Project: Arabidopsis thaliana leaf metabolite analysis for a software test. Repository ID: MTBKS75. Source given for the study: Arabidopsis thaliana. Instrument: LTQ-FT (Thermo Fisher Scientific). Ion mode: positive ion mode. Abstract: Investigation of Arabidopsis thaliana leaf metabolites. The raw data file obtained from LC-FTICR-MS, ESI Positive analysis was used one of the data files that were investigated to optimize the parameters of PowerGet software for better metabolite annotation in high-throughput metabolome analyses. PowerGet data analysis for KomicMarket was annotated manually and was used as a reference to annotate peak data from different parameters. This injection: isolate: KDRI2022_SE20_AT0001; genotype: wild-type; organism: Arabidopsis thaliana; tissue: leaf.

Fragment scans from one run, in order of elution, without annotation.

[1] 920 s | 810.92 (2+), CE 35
mz,intensity
308.13,3
665.98,20
679.81,36
680.43,30
722.57,17
723.47,3
727.89,5
736.48,100
737.32,10
788.00,20
788.86,3
793.38,12
801.29,3
1065.48,9
1066.57,4
1164.50,22
1165.51,10
1221.52,10
1222.64,3

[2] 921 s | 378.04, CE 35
mz,intensity
309.88,100

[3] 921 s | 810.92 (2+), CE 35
mz,intensity
666.03,12
679.82,31
680.42,25
722.32,7
722.98,7
727.67,4
736.49,100
737.38,9
788.02,14
793.11,7
994.39,4
1065.44,8
1066.47,3
1164.52,16
1165.54,7
1221.41,6
1222.47,4

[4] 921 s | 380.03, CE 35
mz,intensity
311.85,100

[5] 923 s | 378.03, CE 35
mz,intensity
309.93,100

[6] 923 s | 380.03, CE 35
mz,intensity
311.37,28
311.98,100

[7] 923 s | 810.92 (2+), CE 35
mz,intensity
666.04,14
680.09,57
722.57,13
727.68,3
736.54,100
737.38,8
788.03,19
793.18,6
801.73,4
994.37,5
1065.45,7
1066.51,4
1164.48,16
1165.51,9
1221.50,9
1222.54,4

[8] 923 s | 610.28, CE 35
mz,intensity
195.21,12
236.16,8
365.22,13
366.17,4
368.16,9
397.21,100
398.33,25
434.20,3
436.12,14
448.20,97
449.21,23
577.15,22
578.21,9

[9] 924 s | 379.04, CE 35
mz,intensity
309.90,31
311.00,100

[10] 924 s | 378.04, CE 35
mz,intensity
309.91,100

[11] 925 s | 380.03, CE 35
mz,intensity
311.93,100

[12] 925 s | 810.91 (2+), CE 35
mz,intensity
666.00,12
679.98,57
680.88,5
722.54,10
727.58,3
736.53,100
737.39,8
788.13,20
793.03,8
994.33,4
1065.42,9
1066.55,4
1164.48,15
1165.56,8
1221.50,6
1222.53,4

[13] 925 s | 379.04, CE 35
mz,intensity
310.05,47
310.95,100

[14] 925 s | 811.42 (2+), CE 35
mz,intensity
666.01,15
680.02,46
680.91,10
722.59,14
727.81,5
736.57,100
737.42,15
788.06,19
788.87,5
793.17,7
793.89,3
801.71,8
994.46,4
1065.41,8
1066.51,3
1164.52,16
1165.53,11
1166.58,3
1221.48,6
1222.52,5

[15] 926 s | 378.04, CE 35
mz,intensity
309.91,100

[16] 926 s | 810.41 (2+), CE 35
mz,intensity
538.26,4
665.98,23
671.16,4
679.99,85
680.94,4
722.34,15
723.08,8
727.57,7
736.27,100
736.92,73
788.02,32
793.11,11
794.05,4
801.63,6
994.37,7
1065.46,13
1066.47,6
1164.49,25
1165.47,14
1166.53,4
1221.49,10
1222.57,7

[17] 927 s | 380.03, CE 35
mz,intensity
311.89,100

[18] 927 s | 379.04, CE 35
mz,intensity
309.97,33
311.05,100

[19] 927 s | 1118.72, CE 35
mz,intensity
396.05,40
538.11,11
582.37,44
644.11,20
731.27,6
810.88,24
812.94,20
814.39,80
818.20,15
821.42,21
949.56,63
985.90,11
1032.74,22
1052.32,100
1073.92,67
1087.77,38
1091.43,20

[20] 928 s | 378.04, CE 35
mz,intensity
309.89,100

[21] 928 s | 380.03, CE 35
mz,intensity
309.97,7
311.10,34
311.96,100

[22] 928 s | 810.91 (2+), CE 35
mz,intensity
665.95,15
680.01,55
680.86,5
722.57,13
727.59,5
736.49,100
737.42,10
787.89,13
788.64,6
793.13,10
801.51,4
994.41,4
1065.43,8
1066.56,4
1164.53,18
1165.58,8
1221.47,4
1222.46,4

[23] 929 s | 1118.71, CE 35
mz,intensity
430.51,39
625.34,26
693.94,28
734.88,51
764.24,63
794.02,12
812.16,63
814.06,46
880.27,19
907.87,100
1074.40,31
1082.15,13
1100.51,51

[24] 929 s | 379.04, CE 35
mz,intensity
310.05,43
311.06,100

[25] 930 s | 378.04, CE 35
mz,intensity
309.92,100

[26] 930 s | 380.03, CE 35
mz,intensity
311.90,100

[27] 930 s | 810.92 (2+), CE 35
mz,intensity
665.73,6
666.33,7
680.00,48
680.86,4
722.60,11
727.55,4
736.52,100
737.36,9
788.02,18
788.84,3
792.97,8
793.91,4
801.68,4
1065.37,7
1066.44,4
1164.51,15
1165.53,7
1221.49,7
1222.57,3

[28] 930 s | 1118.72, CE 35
mz,intensity
383.45,19
385.89,21
563.10,10
641.49,41
655.01,8
734.25,5
734.99,38
814.65,5
868.16,14
911.33,8
956.22,13
986.17,100
1014.61,14
1027.14,23
1056.77,15
1072.09,8
1074.19,30
1089.37,18

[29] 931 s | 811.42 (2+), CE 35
mz,intensity
308.19,3
665.88,8
666.58,12
680.10,56
680.87,14
722.75,18
728.22,7
736.60,100
737.43,27
787.81,6
788.49,20
793.15,8
794.02,8
801.68,5
994.41,3
1065.44,5
1066.48,6
1164.43,11
1165.49,13
1166.54,5
1221.50,5
1222.55,6

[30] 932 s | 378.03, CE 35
mz,intensity
309.90,100
